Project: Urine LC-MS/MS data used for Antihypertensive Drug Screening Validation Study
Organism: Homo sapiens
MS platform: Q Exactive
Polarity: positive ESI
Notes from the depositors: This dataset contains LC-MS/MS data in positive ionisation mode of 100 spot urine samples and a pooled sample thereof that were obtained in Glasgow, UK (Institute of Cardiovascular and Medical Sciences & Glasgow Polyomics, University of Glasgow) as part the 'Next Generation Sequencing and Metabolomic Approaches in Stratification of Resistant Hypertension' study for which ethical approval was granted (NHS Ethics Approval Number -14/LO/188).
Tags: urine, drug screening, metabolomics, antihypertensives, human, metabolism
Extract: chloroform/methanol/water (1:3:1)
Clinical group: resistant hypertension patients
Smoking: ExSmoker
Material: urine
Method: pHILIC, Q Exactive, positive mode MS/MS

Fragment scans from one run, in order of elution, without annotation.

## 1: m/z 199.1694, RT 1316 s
53.0027;10
55.0548;13
56.9650;2
69.0699;100
83.0858;3
111.1173;78

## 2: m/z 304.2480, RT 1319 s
53.0028;5
55.0544;11
69.0700;75
71.0491;2
83.0858;3
89.0595;2
111.1164;100
199.1683;12

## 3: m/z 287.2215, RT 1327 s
53.0026;3
55.0548;22
69.0699;100
83.0851;4
111.1173;96
111.8443;3

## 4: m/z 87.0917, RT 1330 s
53.0390;11
58.0655;7
70.0650;100
87.0919;16

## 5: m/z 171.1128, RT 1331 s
55.0546;4
57.0577;10
70.0649;4
72.0445;15
72.0809;13
74.0963;40
84.0809;9
108.0804;10
111.0919;8
111.1172;16
114.0668;18
125.1074;100
137.0714;22
171.1130;86

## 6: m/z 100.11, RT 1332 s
55.0548;37
58.0290;4
72.0810;32
83.0851;9
100.1125;100

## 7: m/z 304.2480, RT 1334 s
53.0027;6
55.0547;12
69.0700;77
83.0851;4
111.1164;100
199.1684;14

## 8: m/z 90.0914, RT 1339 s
55.0543;11
57.0573;2
59.0786;2
70.0649;13
72.0810;100
73.0839;9
90.0912;49

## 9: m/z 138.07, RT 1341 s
94.0658;18
95.0688;100
96.9578;59
110.0608;17
111.0631;27

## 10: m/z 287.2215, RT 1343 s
53.0027;6
55.0543;17
69.0700;94
111.1163;100
115.9182;3
199.1688;6

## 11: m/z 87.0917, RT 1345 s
53.0390;12
58.0655;6
70.0649;100
87.0919;18

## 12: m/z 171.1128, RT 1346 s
55.0543;4
57.0574;9
72.0445;12
72.0805;3
84.0803;8
89.0707;2
100.1116;2
108.0805;10
111.0920;8
125.1078;100
126.0917;2
171.1136;75

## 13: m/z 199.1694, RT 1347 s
53.0024;10
55.0544;16
56.9651;2
69.0700;100
111.1164;71

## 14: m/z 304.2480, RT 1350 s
53.0024;6
55.0544;11
69.0700;74
71.0492;3
83.0858;3
111.1164;100
199.1683;13

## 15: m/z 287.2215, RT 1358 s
53.0026;6
55.0547;16
67.9300;2
69.0699;97
83.0851;5
111.1174;100
204.9376;3

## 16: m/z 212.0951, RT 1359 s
53.0023;2
58.0652;12
59.0496;2
70.0649;1
72.0806;10
88.0756;3
90.0915;8
123.0108;12
141.0211;1
168.0685;4
212.0960;100

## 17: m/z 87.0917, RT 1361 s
53.0390;11
58.0652;6
70.0650;100
87.0919;14

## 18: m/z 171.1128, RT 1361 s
55.0547;3
57.0574;8
72.0447;11
72.0810;2
84.0810;7
89.0707;3
108.0807;13
111.0920;7
125.1077;100
126.0917;3
154.0867;3
171.1136;83

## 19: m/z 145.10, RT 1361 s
58.0656;4
62.9293;100
97.0754;4
100.1125;3
103.9554;5
121.9667;98

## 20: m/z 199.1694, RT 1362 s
53.0023;9
55.0544;15
69.0700;100
71.0492;3
83.0858;3
111.1165;72
158.1550;3

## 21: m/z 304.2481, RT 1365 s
53.0024;8
55.0544;12
69.0700;78
83.0858;3
111.1164;100
199.1684;12

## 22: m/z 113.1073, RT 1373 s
53.0389;6
56.0498;6
58.0655;10
70.0650;100
72.0810;8
79.0538;2
81.0571;3
95.0609;2
96.0809;62
113.1068;31

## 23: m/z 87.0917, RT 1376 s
53.0390;10
58.0655;5
70.0650;100
87.0919;17

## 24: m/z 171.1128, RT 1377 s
55.0547;3
57.0575;10
58.0651;2
72.0445;14
72.0804;3
84.0802;8
89.0707;7
100.1115;3
108.0805;10
111.0920;10
125.1078;100
154.0867;3
171.1135;86

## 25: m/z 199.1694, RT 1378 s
53.0023;10
55.0544;18
69.0701;100
71.0492;3
83.0851;3
111.1165;66
158.1549;6

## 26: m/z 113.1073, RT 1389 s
53.0389;6
56.0498;6
58.0656;10
70.0650;100
72.0804;8
79.0545;2
81.0571;6
94.0649;2
95.0601;2
96.0809;63
113.1069;37

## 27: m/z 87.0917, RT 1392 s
53.0390;13
58.0655;8
70.0650;100
87.0919;18

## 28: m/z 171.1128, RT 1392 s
55.0543;4
57.0574;11
72.0444;19
72.0804;7
83.0851;3
84.0802;8
89.0707;9
100.1115;3
108.0804;13
111.0920;10
125.1078;100
126.0917;2
171.1135;92

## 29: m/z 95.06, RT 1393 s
53.0162;3
53.9977;100
54.0343;52
54.9896;3
95.0599;25

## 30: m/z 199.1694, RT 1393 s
53.0026;11
55.0548;21
69.0700;100
83.0851;4
111.1165;78
158.1530;5

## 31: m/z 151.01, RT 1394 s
62.0095;3
64.9274;49
81.0446;4
89.0595;5
123.0910;3
123.9648;6
127.9956;100
151.0113;11

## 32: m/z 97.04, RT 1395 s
56.0740;39
63.9210;39
64.9685;42
70.0655;76
97.0394;100

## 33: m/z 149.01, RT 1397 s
59.0493;5
62.9293;48
73.0649;5
121.9667;8
125.9975;100

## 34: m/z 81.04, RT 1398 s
53.9978;36
54.0343;100
64.9849;3

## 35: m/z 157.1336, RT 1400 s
56.9650;4
58.0656;6
70.0650;46
72.0804;5
88.0753;5
96.0809;21
97.0756;4
113.1069;100
114.0910;8
157.1337;10

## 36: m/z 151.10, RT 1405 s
61.9499;3
64.9275;57
64.9864;3
81.0447;3
81.9835;3
86.0399;3
86.1195;3
89.0595;6
127.9957;100
142.0544;3

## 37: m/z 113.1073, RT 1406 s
53.0389;2
56.0494;5
58.0655;12
70.0649;100
72.0809;15
74.0964;20
79.0538;3
81.0571;4
94.0649;2
95.0609;3
96.0808;60
113.1068;37

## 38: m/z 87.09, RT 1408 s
53.0388;12
58.0654;8
70.0654;100
87.0917;18

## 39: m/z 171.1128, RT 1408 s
55.0543;9
57.0573;10
72.0445;17
72.0810;4
84.0809;4
86.0960;2
89.0707;11
100.1115;7
108.0802;15
111.0919;4
125.1077;100
153.1027;2
154.0867;3
171.1134;78

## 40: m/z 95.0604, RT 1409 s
53.9977;100
54.0343;55
55.8232;3
56.7094;3
79.4224;2
95.0601;31

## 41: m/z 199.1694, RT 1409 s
53.0026;5
55.0544;15
67.0096;2
69.0700;100
74.0964;3
83.0851;3
111.1164;60
144.1603;2
158.1549;3

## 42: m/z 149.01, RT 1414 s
62.9294;44
73.0649;8
107.9867;2
121.9667;6
125.9976;100

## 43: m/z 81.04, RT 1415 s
53.9978;31
54.0343;100
64.0521;3

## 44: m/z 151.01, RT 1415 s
60.9918;3
64.9275;55
89.0596;7
123.9649;5
127.9958;100
136.1824;3
151.0114;17

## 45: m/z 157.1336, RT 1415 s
56.9651;3
58.0654;7
70.0653;46
72.0808;6
88.0758;7
96.0805;25
97.0766;3
113.1076;100
114.0919;8
157.1327;9

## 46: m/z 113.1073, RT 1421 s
53.0389;4
56.0497;4
58.0655;12
70.0650;100
72.0810;7
79.0545;2
81.0571;2
94.0649;2
95.0600;7
96.0808;49
113.1068;29

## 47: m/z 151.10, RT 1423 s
64.9274;47
89.0595;7
123.9648;5
125.9802;3
127.9956;100

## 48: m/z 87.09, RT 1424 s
53.0390;11
58.0655;7
70.0649;100
87.0917;17

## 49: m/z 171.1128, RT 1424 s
55.0546;3
57.0577;8
72.0444;20
72.0810;3
84.0809;7
89.0707;11
100.1124;4
108.0813;13
111.0919;3
125.1074;100
126.0916;3
142.0865;3
154.0867;2
171.1131;83

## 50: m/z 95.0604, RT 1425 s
53.9977;100
54.0342;61
74.8750;2
95.0600;25

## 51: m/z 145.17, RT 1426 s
62.9292;100
97.0756;4
103.9551;6
121.9665;93

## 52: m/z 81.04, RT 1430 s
53.9977;30
54.0343;100
65.0436;2
66.9768;3
75.9012;2

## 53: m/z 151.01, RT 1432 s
64.9275;51
81.0447;3
89.0595;5
97.9984;2
123.9648;5
127.9957;100
139.0750;3
151.0114;10

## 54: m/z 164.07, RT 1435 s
50.0540;3
100.0241;100
118.0348;70
123.0405;16
141.0512;9
141.9292;4

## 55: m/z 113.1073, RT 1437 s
53.0389;3
56.0497;4
58.0655;9
70.0650;100
72.0810;7
79.0544;2
81.0578;3
95.0600;9
96.0808;52
113.1068;37

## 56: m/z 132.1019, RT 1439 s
70.0655;59
72.0810;29
88.0760;100
114.0911;23
132.1022;49

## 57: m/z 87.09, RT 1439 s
53.0389;12
58.0651;4
70.0650;100
87.0920;21

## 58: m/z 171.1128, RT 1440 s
55.0543;7
57.0578;10
72.0445;23
72.0804;3
83.0858;3
84.0810;4
89.0705;14
100.1125;8
108.0805;10
111.0920;2
125.1076;100
126.0903;3
154.0867;3
171.1134;81

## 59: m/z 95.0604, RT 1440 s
53.9977;100
54.0343;64
95.0607;19
